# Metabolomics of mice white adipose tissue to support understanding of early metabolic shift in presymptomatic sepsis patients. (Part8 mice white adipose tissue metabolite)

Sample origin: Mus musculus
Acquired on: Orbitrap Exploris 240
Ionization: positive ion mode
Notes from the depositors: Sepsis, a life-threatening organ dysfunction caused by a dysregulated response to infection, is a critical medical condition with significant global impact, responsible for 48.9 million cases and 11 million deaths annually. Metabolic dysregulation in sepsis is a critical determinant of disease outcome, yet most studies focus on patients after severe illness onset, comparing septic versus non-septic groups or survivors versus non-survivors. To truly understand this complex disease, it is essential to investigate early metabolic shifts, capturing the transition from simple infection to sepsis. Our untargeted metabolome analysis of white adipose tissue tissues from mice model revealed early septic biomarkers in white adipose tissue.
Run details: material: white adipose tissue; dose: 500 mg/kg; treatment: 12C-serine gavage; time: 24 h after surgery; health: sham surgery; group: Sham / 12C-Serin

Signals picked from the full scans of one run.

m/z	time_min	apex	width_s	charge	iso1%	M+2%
503.325	6.56	6.4e5	3	1	30	32
432.280	6.58	4.5e6	3	1	21	3
189.073	6.60	6.7e5	45	1	7	-
331.989	6.62	1.2e6	4	3	72	-
476.306	6.66	4.1e6	3	1	21	-
238.099	6.67	2.0e9	3	1	14	32
207.057	6.67	2.5e7	3	1	14	27
220.088	6.67	1.0e7	3	1	16	31
125.016	6.67	9.5e6	3	-	-	-
179.062	6.67	8.2e6	3	1	14	36
127.013	6.67	3.3e6	3	-	-	-
241.093	6.67	2.1e6	4	-	-	-
260.080	6.67	1.2e6	3	-	-	-
163.031	6.67	1.2e6	3	-	-	-
116.063	6.67	9.4e5	3	-	-	-
151.032	6.67	7.4e5	3	-	-	-
165.047	6.67	6.6e5	3	-	-	-
202.078	6.68	1.5e7	2	-	-	-
203.086	6.68	4.0e6	3	-	-	-
125.013	6.68	1.5e6	3	-	-	-
115.055	6.68	1.3e6	3	-	-	-
189.046	6.68	9.0e5	3	-	-	-
115.053	6.68	8.4e5	3	-	-	-
165.010	6.68	8.2e5	3	-	-	-
430.243	6.69	6.1e6	3	-	-	-
221.111	6.70	7.4e7	3	1	13	5
224.084	6.70	6.4e6	3	-	-	-
226.081	6.70	1.9e6	2	-	-	-
520.333	6.73	3.7e6	3	1	24	-
275.112	6.73	8.9e5	6	1	15	-
357.215	6.74	1.5e6	3	2	37	-
713.422	6.74	9.6e5	3	1	36	-
186.149	6.74	8.4e5	3	-	-	-
240.180	6.74	6.4e5	3	-	-	-
118.086	6.75	8.4e5	33	-	-	-
340.259	6.76	6.8e5	3	1	22	-
315.105	6.77	6.5e5	5	1	15	-
564.359	6.78	2.5e6	3	1	28	-
170.118	6.84	4.3e6	3	1	9	-
608.385	6.84	1.4e6	3	1	29	-
210.110	6.84	8.0e5	3	-	-	-
188.128	6.84	7.9e5	3	-	-	-
172.133	6.87	2.7e6	5	1	11	-
194.115	6.87	2.3e6	4	1	7	-
155.107	6.87	1.4e6	4	1	8	-
226.141	6.87	1.1e6	4	1	12	-
173.117	6.87	6.9e5	4	-	-	-
652.412	6.88	8.7e5	3	1	35	-
159.065	6.90	6.7e6	3	1	8	-
236.113	6.90	4.7e6	3	1	10	-
267.131	6.90	2.4e6	3	1	11	-
200.128	6.90	1.7e6	3	1	10	-
217.107	6.91	1.0e7	3	1	10	-
173.081	6.93	9.5e5	3	-	-	-
234.134	6.93	6.1e5	3	-	-	-
276.181	6.95	1.2e6	3	-	-	-
379.249	6.95	7.1e5	3	2	35	-
498.804	6.95	6.6e5	5	2	57	-
401.262	6.98	9.0e5	3	2	41	-
219.063	6.98	6.2e5	3	-	-	-
320.207	7.00	1.4e6	3	-	-	-
423.275	7.02	1.0e6	3	2	39	-
113.060	7.02	9.7e5	3	-	-	-
445.288	7.05	9.6e5	3	2	42	-
203.121	7.06	6.9e5	3	-	-	-
364.233	7.06	6.4e5	3	-	-	-
467.301	7.07	9.8e5	3	2	54	-
489.315	7.09	1.0e6	3	2	52	-
88.022	7.10	6.4e5	3	-	-	-
511.328	7.11	1.0e6	3	2	52	-
241.204	7.13	3.4e6	3	2	29	-
159.065	7.14	2.6e6	5	1	9	-
533.341	7.14	9.8e5	3	2	51	-
352.160	7.15	2.9e7	3	1	16	3
275.112	7.15	1.5e7	3	1	13	2
357.116	7.15	6.5e6	3	1	16	2
219.138	7.15	9.4e5	3	-	-	-
366.176	7.15	9.1e5	3	-	-	-
555.354	7.15	9.0e5	3	2	57	-
373.090	7.15	8.9e5	3	-	-	-
335.134	7.15	6.5e5	3	-	-	-
229.227	7.16	8.5e5	3	-	-	-
577.367	7.17	9.5e5	3	2	43	-
321.131	7.17	7.9e5	3	-	-	-
209.201	7.18	7.5e6	3	1	14	-
251.185	7.21	2.5e6	5	1	14	-
218.211	7.22	4.7e6	3	1	13	-
183.078	7.25	4.3e6	3	1	7	-
155.047	7.25	1.6e6	3	-	-	-
177.112	7.25	1.1e6	3	-	-	-
103.039	7.25	1.1e6	3	-	-	-
199.094	7.25	9.4e5	3	-	-	-
127.015	7.25	6.8e5	3	-	-	-
161.096	7.27	3.6e6	3	1	13	-
179.107	7.27	9.4e5	5	-	-	-
88.022	7.28	1.0e6	3	-	-	-
151.112	7.28	7.8e5	4	-	-	-
231.207	7.29	2.3e6	3	-	-	-
211.094	7.29	1.0e6	3	-	-	-
203.128	7.29	6.1e5	4	-	-	-
